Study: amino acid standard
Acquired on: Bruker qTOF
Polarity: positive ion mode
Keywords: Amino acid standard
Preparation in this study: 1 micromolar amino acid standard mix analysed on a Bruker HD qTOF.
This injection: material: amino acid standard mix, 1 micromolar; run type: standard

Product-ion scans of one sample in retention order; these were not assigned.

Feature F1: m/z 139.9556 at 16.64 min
MZ           intensity
106.965      3
120.982      3
121.042      100
121.103      12
122.045      17
123.057      24

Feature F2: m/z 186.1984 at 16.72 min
MZ           intensity
107.087      24
109.103      19
126.948      23
126.966      56
128.946      34
140.954      20
141.016      68
154.967      34
158.963      44
172.979      100

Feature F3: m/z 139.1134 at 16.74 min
MZ           intensity
121.042      100
121.103      14
122.045      6
139.114      74

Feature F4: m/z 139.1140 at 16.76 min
MZ           intensity
121.042      100
121.103      13
122.046      5
139.114      64

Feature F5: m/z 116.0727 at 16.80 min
MZ           intensity
97.068       1
97.087       1
99.048       1
100.082      1
100.994      1
114.091      1
116.073      100

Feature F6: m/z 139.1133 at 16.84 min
MZ           intensity
111.023      3
120.982      3
121.042      100
121.103      11
122.045      5
139.114      59

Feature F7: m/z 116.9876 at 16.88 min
MZ           intensity
99.046       11
100.077      27
100.114      100
100.993      3
101.062      4
115.055      11

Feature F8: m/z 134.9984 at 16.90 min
MZ           intensity
107.051      36
107.087      19
109.013      70
116.073      21
116.988      12
117.073      15
121.090      8
121.968      100
133.032      10
134.999      13

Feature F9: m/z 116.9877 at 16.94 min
MZ           intensity
99.046       4
100.076      45
100.114      100
101.062      3
115.056      16

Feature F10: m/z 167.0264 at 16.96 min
MZ           intensity
105.035      6
107.087      7
111.023      100
116.988      13
120.083      11
126.947      46
134.999      18
137.032      6
138.994      6
153.009      20

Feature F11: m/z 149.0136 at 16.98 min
MZ           intensity
114.093      9
116.988      11
119.021      8
121.968      100
123.967      74
134.961      6
134.999      13
135.104      6
137.032      10
138.993      6

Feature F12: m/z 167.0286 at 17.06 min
MZ           intensity
105.035      4
107.087      5
111.023      100
112.968      4
116.988      9
120.083      9
126.947      44
134.999      12
139.054      5
153.010      13

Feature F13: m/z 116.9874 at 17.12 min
MZ           intensity
99.045       14
100.078      25
100.114      100
101.062      4
115.055      9

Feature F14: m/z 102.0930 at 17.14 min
MZ           intensity
100.076      1
102.093      100

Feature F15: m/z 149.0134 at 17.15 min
MZ           intensity
114.093      43
116.988      37
119.021      34
121.968      100
123.967      77
134.999      49
135.104      24
137.032      40
138.993      22
147.047      24

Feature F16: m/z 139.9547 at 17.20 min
MZ           intensity
121.042      100
121.104      11
122.045      15
122.106      3
123.057      34

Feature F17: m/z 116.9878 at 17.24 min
MZ           intensity
99.044       6
100.077      34
100.114      100
101.058      4
115.055      16

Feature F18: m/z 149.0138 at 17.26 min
MZ           intensity
109.067      32
114.093      63
116.988      53
119.021      49
121.968      100
123.967      74
134.999      72
135.104      38
137.032      62
147.046      37

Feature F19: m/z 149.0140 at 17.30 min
MZ           intensity
103.056      26
105.036      40
115.042      18
115.075      15
116.072      46
121.102      17
130.051      17
131.052      100
132.104      49
134.999      17

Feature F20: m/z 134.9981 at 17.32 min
MZ           intensity
103.041      15
107.051      55
107.088      19
109.012      100
116.072      35
116.988      12
117.072      20
121.968      95
133.030      12
134.997      12

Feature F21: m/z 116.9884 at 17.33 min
MZ           intensity
99.045       3
99.081       4
100.078      42
100.114      100
100.995      4
115.056      18

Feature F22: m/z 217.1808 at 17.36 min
MZ           intensity
111.119      100
126.966      31
129.070      14
129.129      21
140.963      47
158.957      16
173.084      17
183.104      17
184.981      18
202.992      24

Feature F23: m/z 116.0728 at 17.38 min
MZ           intensity
97.084       1
98.071       1
99.046       1
100.079      2
100.997      1
116.073      100

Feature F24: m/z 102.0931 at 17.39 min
MZ           intensity
101.059      1
101.081      11
102.093      100
102.129      44

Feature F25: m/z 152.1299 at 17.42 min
MZ           intensity
109.067      22
116.988      78
117.093      22
120.983      29
134.999      100
135.046      40
135.104      79
137.032      22
138.993      41
139.029      22

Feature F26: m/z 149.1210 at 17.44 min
MZ           intensity
103.056      27
105.035      41
115.041      18
115.078      14
116.073      32
121.102      15
131.051      100
131.088      14
132.104      62
135.000      17

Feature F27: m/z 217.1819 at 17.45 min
MZ           intensity
111.119      100
126.966      31
129.130      23
140.964      52
155.072      17
158.956      17
173.083      24
183.105      20
184.982      22
202.992      28

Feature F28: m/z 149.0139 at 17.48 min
MZ           intensity
103.056      20
105.035      41
105.071      17
113.063      13
115.041      16
116.073      32
121.101      25
131.051      100
132.104      50
134.998      16

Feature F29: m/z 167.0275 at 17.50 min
MZ           intensity
105.035      5
111.023      100
116.988      20
120.083      7
120.983      7
134.999      26
138.994      11
139.027      4
139.054      8
153.010      34

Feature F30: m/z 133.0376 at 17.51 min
MZ           intensity
103.056      5
105.072      20
114.093      39
115.056      10
115.078      28
116.073      100
117.072      4

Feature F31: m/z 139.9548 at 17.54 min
MZ           intensity
121.042      100
121.103      14
122.045      15
123.057      29

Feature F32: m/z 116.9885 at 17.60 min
MZ           intensity
99.045       8
100.077      21
100.114      100
101.066      3
115.058      12

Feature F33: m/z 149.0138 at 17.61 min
MZ           intensity
103.056      21
105.035      28
115.041      14
116.072      42
121.102      15
130.052      14
131.051      100
132.104      50
133.066      13
134.999      15

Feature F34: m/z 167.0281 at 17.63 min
MZ           intensity
105.035      6
111.023      100
116.988      21
120.083      8
120.983      8
134.999      29
138.994      11
139.028      5
139.054      9
153.010      35

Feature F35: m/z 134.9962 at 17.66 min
MZ           intensity
102.094      10
107.051      44
107.086      14
108.084      9
109.012      100
116.072      35
116.988      15
117.074      26
121.968      94
134.999      21

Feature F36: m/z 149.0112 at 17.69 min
MZ           intensity
103.056      22
105.035      47
116.072      37
121.030      14
121.105      19
130.052      17
131.051      100
131.088      14
132.104      53
134.997      13

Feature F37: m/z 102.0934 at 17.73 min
MZ           intensity
99.065       1
102.093      100

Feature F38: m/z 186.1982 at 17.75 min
MZ           intensity
107.087      35
109.103      28
112.968      25
123.119      26
126.948      34
126.966      86
128.946      52
133.104      25
141.016      100
172.981      21

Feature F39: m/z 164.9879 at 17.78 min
MZ           intensity
101.010      43
119.021      78
120.083      92
133.035      13
136.955      20
137.032      100
138.034      12
149.120      12
150.972      30
151.046      30

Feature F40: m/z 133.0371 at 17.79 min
MZ           intensity
103.056      3
105.072      24
114.093      34
115.056      10
115.077      22
116.073      100
117.075      5

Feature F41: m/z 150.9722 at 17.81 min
MZ           intensity
109.067      49
109.103      35
116.988      84
119.021      60
134.999      100
135.047      44
135.104      47
137.032      82
138.994      41
149.062      39

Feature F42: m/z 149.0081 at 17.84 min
MZ           intensity
103.056      23
105.035      33
115.042      14
116.072      40
121.103      17
131.051      100
131.083      15
132.104      46
133.066      20
134.999      15

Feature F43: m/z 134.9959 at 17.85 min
MZ           intensity
103.958      6
107.051      14
107.088      6
109.013      22
116.072      8
116.987      4
117.073      5
121.968      100
133.031      4
134.998      6

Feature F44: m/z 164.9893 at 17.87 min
MZ           intensity
101.010      40
119.021      71
120.083      78
121.968      22
136.955      31
137.032      100
140.974      14
150.972      45
151.047      28
154.968      14

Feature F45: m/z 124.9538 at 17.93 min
MZ           intensity
93.014       13
105.072      32
107.049      17
107.069      15
107.087      100
108.045      9
109.053      11
109.078      12
110.039      19
111.021      23

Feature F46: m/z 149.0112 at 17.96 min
MZ           intensity
103.056      28
105.035      45
105.071      15
115.077      13
116.074      46
121.104      14
130.052      14
131.052      100
132.104      58
134.997      19

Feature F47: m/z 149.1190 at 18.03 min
MZ           intensity
103.056      21
105.036      39
115.041      21
115.077      16
116.072      29
116.989      13
121.104      19
131.051      100
132.104      60
133.066      18

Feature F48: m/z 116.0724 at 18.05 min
MZ           intensity
97.086       1
98.076       1
99.045       1
100.078      1
100.996      1
116.073      100

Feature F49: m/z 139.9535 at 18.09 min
MZ           intensity
121.042      100
121.103      10
122.045      15
123.057      24

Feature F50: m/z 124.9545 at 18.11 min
MZ           intensity
93.011       9
105.073      26
106.043      7
107.052      20
107.087      100
108.052      18
109.067      12
110.037      9
110.078      6
111.026      18

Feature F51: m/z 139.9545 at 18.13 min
MZ           intensity
121.042      100
121.103      11
122.045      15
123.057      28

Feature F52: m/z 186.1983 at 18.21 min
MZ           intensity
107.087      34
109.103      29
112.968      29
123.119      22
126.948      36
126.966      93
128.946      60
133.103      24
141.016      100
151.114      18

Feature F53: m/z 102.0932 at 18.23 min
MZ           intensity
101.081      14
102.002      1
102.059      1
102.093      100
102.129      40

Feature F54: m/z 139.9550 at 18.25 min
MZ           intensity
111.022      3
121.042      100
121.103      11
122.045      16
123.057      22
123.079      3

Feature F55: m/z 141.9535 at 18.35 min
MZ           intensity
107.087      10
111.055      3
123.057      100
123.118      5
124.061      16
124.086      8
124.955      7
125.038      14
125.070      6
125.098      23

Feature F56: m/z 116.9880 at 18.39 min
MZ           intensity
99.045       4
100.078      23
100.115      100
101.064      4
115.057      11

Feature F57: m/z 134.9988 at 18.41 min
MZ           intensity
103.041      9
105.072      9
107.052      31
107.087      15
109.013      59
116.073      22
117.074      8
121.090      8
121.969      100
135.000      8

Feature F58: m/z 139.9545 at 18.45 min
MZ           intensity
121.042      100
121.103      10
122.045      16
123.057      31

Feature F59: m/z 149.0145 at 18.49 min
MZ           intensity
103.056      32
105.035      45
115.041      24
115.077      25
116.074      45
116.988      27
121.102      25
131.051      99
132.104      100
135.000      43

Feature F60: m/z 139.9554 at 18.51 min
MZ           intensity
121.042      100
121.104      8
122.045      17
123.057      31

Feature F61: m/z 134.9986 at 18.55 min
MZ           intensity
105.072      5
109.013      14
109.067      4
114.093      18
115.078      7
116.073      16
121.042      100
121.102      6
121.968      7
133.067      7

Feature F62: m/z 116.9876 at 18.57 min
MZ           intensity
98.068       4
100.078      28
100.114      100
101.061      5
115.056      13

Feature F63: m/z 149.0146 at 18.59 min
MZ           intensity
103.056      29
105.036      48
105.072      20
116.073      40
121.103      21
130.053      24
131.052      100
131.091      22
132.104      67
135.000      24

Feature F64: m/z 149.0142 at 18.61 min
MZ           intensity
103.056      28
105.036      52
107.076      16
115.042      20
116.072      48
121.103      20
131.051      100
131.088      18
132.104      61
134.997      18

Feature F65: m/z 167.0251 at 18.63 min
MZ           intensity
105.035      6
111.023      100
116.988      21
120.083      9
120.983      7
134.999      28
138.994      11
139.028      4
139.054      8
153.010      34

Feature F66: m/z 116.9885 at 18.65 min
MZ           intensity
99.044       3
99.056       4
100.078      51
100.114      100
101.062      5
115.057      18

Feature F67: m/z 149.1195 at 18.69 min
MZ           intensity
103.057      24
105.035      45
115.041      16
115.077      15
116.073      31
121.103      16
131.052      100
131.089      14
132.104      64
134.998      16

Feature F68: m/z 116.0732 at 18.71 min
MZ           intensity
99.044       1
100.077      1
100.995      1
114.096      1
116.073      100

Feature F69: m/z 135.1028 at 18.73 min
MZ           intensity
103.042      13
105.073      11
107.051      45
107.087      19
109.013      100
116.073      17
116.988      10
117.074      18
121.968      49
133.030      9

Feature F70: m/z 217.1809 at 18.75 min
MZ           intensity
111.118      100
126.966      19
129.071      19
129.130      20
140.963      29
155.072      16
173.084      21
183.103      19
184.983      19
202.992      25

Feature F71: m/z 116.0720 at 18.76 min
MZ           intensity
98.069       1
99.046       1
100.078      2
116.073      100

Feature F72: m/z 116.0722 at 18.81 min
MZ           intensity
97.087       1
99.047       1
100.082      1
100.996      1
114.092      1
116.072      100

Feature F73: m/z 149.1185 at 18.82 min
MZ           intensity
103.057      20
105.035      41
105.072      14
115.077      17
116.073      25
121.103      13
131.052      100
131.086      12
132.104      61
134.998      10

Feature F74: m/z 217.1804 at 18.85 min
MZ           intensity
111.046      13
111.119      100
129.071      12
129.129      20
151.078      10
155.073      14
173.084      20
183.105      18
184.982      16
202.992      20

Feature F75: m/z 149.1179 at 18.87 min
MZ           intensity
103.057      25
105.036      45
115.043      18
116.073      39
121.104      21
131.052      100
131.088      17
132.104      66
133.067      17
134.998      22

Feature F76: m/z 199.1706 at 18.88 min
MZ           intensity
111.119      31
116.988      33
134.999      47
140.963      26
152.972      35
153.010      64
156.966      29
166.990      26
167.029      25
170.983      100

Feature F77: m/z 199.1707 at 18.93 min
MZ           intensity
111.119      41
116.988      38
134.999      49
152.972      38
153.011      74
156.966      27
166.990      27
167.029      30
170.984      100
171.024      24

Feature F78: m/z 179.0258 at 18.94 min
MZ           intensity
105.035      100
116.988      30
123.046      28
134.999      38
149.026      78
153.010      49
163.046      48
163.077      36
165.010      51
167.026      33

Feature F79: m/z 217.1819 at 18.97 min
MZ           intensity
111.119      100
129.070      13
129.129      19
151.078      11
155.073      18
169.090      12
173.084      19
183.105      18
184.982      18
202.992      19

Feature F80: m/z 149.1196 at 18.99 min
MZ           intensity
103.056      24
105.035      34
105.071      12
114.093      13
115.043      13
116.072      30
131.051      100
131.087      15
132.104      58
134.998      13

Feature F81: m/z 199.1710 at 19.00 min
MZ           intensity
111.119      46
116.988      44
134.999      55
152.972      36
153.010      83
156.968      28
166.989      29
167.030      35
170.983      100
183.083      28

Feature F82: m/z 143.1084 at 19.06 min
MZ           intensity
107.087      59
109.031      14
111.055      24
111.082      13
116.072      26
125.037      18
125.066      22
125.098      100
127.077      23
143.108      48

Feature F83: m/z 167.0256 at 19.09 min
MZ           intensity
105.035      7
107.087      8
111.023      100
116.988      17
119.021      6
120.083      19
134.999      22
137.032      8
138.994      8
153.010      25

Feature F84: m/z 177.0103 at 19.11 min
MZ           intensity
115.078      22
129.057      24
143.073      19
149.024      93
158.967      18
159.082      23
161.085      20
162.962      29
163.048      100
167.026      61

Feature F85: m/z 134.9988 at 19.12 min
MZ           intensity
103.040      12
107.051      72
107.087      32
109.012      100
116.073      35
116.988      19
117.073      20
121.969      21
133.030      26
135.000      25

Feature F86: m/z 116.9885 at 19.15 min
MZ           intensity
99.046       4
100.076      28
100.113      100
115.057      11

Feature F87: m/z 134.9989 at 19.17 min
MZ           intensity
102.093      14
107.051      61
107.088      27
109.013      100
116.073      37
117.076      26
121.089      16
121.970      16
133.032      17
135.000      22

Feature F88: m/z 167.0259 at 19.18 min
MZ           intensity
111.022      100
116.988      11
120.083      5
120.983      4
134.999      15
138.994      5
139.054      8
153.010      19

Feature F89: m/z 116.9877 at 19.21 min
MZ           intensity
100.078      26
100.113      100
100.992      4
101.063      5
115.057      9

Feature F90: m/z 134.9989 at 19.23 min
MZ           intensity
103.957      6
107.050      9
107.087      5
109.012      14
116.073      6
117.073      3
121.968      100

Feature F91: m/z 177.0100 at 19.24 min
MZ           intensity
115.077      16
129.057      28
131.087      15
143.073      14
149.025      100
158.965      22
159.084      22
162.961      30
163.048      76
167.026      40

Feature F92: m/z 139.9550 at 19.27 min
MZ           intensity
121.042      100
121.103      10
122.045      16
123.057      26

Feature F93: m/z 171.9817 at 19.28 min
MZ           intensity
109.103      100
112.968      39
126.947      75
134.999      45
137.098      62
141.017      81
144.950      41
153.011      57
155.110      82
158.966      100

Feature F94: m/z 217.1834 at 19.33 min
MZ           intensity
111.046      11
111.119      100
129.071      16
129.130      25
155.073      16
169.089      11
173.084      23
183.104      19
184.982      17
202.993      20

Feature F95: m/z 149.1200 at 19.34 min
MZ           intensity
105.036      37
107.075      18
114.092      17
116.073      34
117.058      16
121.103      23
131.052      100
131.089      22
132.104      85
135.001      18

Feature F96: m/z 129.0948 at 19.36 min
MZ           intensity
102.094      5
110.107      6
111.049      17
111.083      100
111.119      13
112.079      10
112.101      32
112.983      6
113.061      15
114.970      6

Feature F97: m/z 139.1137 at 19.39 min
MZ           intensity
121.042      100
121.103      9
122.045      5
139.114      39

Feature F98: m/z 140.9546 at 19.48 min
MZ           intensity
122.045      21
122.106      4
123.057      100
123.119      6
124.060      3
124.083      4
124.955      3
125.038      8

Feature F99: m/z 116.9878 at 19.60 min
MZ           intensity
99.045       8
100.077      33
100.114      100
100.994      4
101.061      3
115.057      6

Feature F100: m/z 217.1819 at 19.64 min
MZ           intensity
111.119      100
129.071      14
129.129      20
140.990      11
155.073      17
169.089      12
173.084      21
183.105      20
184.982      28
202.992      35

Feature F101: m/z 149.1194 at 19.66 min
MZ           intensity
103.056      22
105.035      41
107.078      16
115.041      17
115.078      18
116.074      39
121.067      12
131.051      100
131.090      16
132.104      58

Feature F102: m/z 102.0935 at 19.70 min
MZ           intensity
72.106       1
99.067       1
102.093      100

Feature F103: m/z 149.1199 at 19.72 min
MZ           intensity
103.056      27
105.036      48
105.073      16
113.062      14
115.042      14
116.073      33
121.104      21
131.052      100
132.083      16
132.104      68

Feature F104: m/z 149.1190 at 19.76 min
MZ           intensity
103.056      28
105.035      49
107.076      13
114.093      13
115.041      24
115.077      15
116.073      37
131.052      100
132.104      64
133.068      14

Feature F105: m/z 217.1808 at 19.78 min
MZ           intensity
111.119      100
129.071      15
129.130      21
151.078      11
155.074      15
169.090      12
173.085      18
183.105      19
184.982      11
202.992      12

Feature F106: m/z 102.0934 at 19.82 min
MZ           intensity
100.078      1
102.094      100

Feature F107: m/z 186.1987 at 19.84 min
MZ           intensity
107.087      33
109.067      11
109.103      45
123.006      9
123.119      29
133.104      28
141.016      100
151.114      19
159.027      13
172.979      14

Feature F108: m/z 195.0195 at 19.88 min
MZ           intensity
149.015      57
158.966      27
161.098      40
163.042      30
163.078      28
165.010      40
167.026      100
179.026      39
183.020      38
195.020      29

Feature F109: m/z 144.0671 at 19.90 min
MZ           intensity
107.088      49
109.031      36
109.102      37
113.062      45
116.072      61
121.968      95
125.098      95
127.041      48
127.077      100
127.113      35

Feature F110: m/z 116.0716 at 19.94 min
MZ           intensity
97.066       1
97.087       1
98.006       1
98.069       1
99.046       2
100.076      1
100.995      1
116.073      100

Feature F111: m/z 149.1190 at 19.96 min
MZ           intensity
103.057      23
105.036      42
105.072      12
107.075      12
115.041      18
116.073      33
121.103      20
131.051      100
132.104      69
133.069      12

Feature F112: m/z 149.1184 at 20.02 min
MZ           intensity
103.056      24
105.036      44
115.040      34
116.072      35
121.070      14
121.102      24
130.089      14
131.052      100
131.087      18
132.104      73

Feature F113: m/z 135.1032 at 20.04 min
MZ           intensity
103.041      11
105.073      15
107.051      44
107.087      24
109.012      100
116.073      25
117.072      18
121.090      10
121.969      25
133.030      9

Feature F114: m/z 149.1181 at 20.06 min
MZ           intensity
103.057      19
105.035      38
105.072      16
107.076      18
115.042      18
116.073      26
121.103      22
131.052      100
132.081      13
132.104      60

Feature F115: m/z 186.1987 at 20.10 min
MZ           intensity
105.072      16
107.088      82
109.103      55
123.119      51
133.103      58
141.016      100
141.141      28
151.115      40
169.125      17
186.196      18

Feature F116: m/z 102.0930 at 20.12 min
MZ           intensity
100.078      1
102.093      100

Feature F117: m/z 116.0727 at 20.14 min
MZ           intensity
97.068       1
97.084       1
98.068       1
99.045       1
100.079      1
100.995      1
116.073      100

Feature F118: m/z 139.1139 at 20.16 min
MZ           intensity
121.042      100
121.103      11
122.045      6
139.114      47
